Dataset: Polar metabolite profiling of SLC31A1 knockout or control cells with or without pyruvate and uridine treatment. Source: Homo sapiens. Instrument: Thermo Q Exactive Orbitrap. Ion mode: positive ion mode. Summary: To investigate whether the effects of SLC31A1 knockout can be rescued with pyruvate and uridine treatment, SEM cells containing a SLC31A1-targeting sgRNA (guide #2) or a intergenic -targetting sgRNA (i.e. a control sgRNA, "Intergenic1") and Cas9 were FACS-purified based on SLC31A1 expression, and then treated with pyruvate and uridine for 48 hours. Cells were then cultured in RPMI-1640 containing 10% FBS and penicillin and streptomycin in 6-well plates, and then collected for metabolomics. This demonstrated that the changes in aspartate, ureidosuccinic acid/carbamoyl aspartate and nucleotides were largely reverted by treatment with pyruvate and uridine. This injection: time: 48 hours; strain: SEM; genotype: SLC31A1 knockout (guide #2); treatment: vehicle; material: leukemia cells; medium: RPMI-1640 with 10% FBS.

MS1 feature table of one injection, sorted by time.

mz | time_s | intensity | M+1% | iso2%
90.547 | 214 | 3.3e4 | - | -
280.099 | 214 | 3.3e4 | - | -
229.118 | 215 | 1.9e5 | - | -
446.002 | 215 | 1.6e5 | - | -
136.062 | 215 | 1.5e5 | - | -
90.108 | 215 | 6.2e4 | - | -
685.013 | 215 | 5.7e4 | - | -
97.076 | 215 | 4.0e4 | - | -
143.154 | 215 | 3.9e4 | - | -
257.090 | 217 | 1.9e5 | - | -
295.210 | 217 | 4.6e4 | - | -
199.027 | 217 | 4.1e4 | - | -
326.252 | 217 | 3.1e4 | - | -
80.049 | 218 | 6.0e4 | - | -
227.211 | 218 | 4.8e4 | - | -
308.096 | 218 | 4.8e4 | - | -
371.314 | 218 | 4.3e4 | - | -
194.045 | 218 | 3.9e4 | - | -
294.115 | 218 | 3.7e4 | - | -
259.092 | 218 | 3.4e4 | - | -
179.081 | 220 | 1.2e5 | - | -
264.078 | 220 | 4.9e4 | - | -
216.123 | 220 | 4.3e4 | - | -
136.112 | 220 | 3.5e4 | - | -
265.062 | 221 | 9.3e4 | - | -
178.050 | 221 | 7.3e4 | - | -
150.112 | 222 | 1.7e5 | - | -
215.066 | 222 | 1.0e5 | - | -
257.188 | 222 | 8.8e4 | - | -
431.092 | 222 | 5.5e4 | - | -
237.169 | 222 | 5.3e4 | - | -
290.269 | 222 | 5.3e4 | - | -
140.034 | 222 | 5.1e4 | - | -
196.126 | 222 | 3.5e4 | - | -
459.974 | 222 | 3.3e4 | - | -
268.104 | 224 | 3.2e5 | 12 | 9
120.068 | 224 | 2.2e5 | - | -
449.967 | 224 | 1.6e5 | - | -
209.153 | 224 | 4.5e4 | - | -
403.303 | 224 | 4.0e4 | - | -
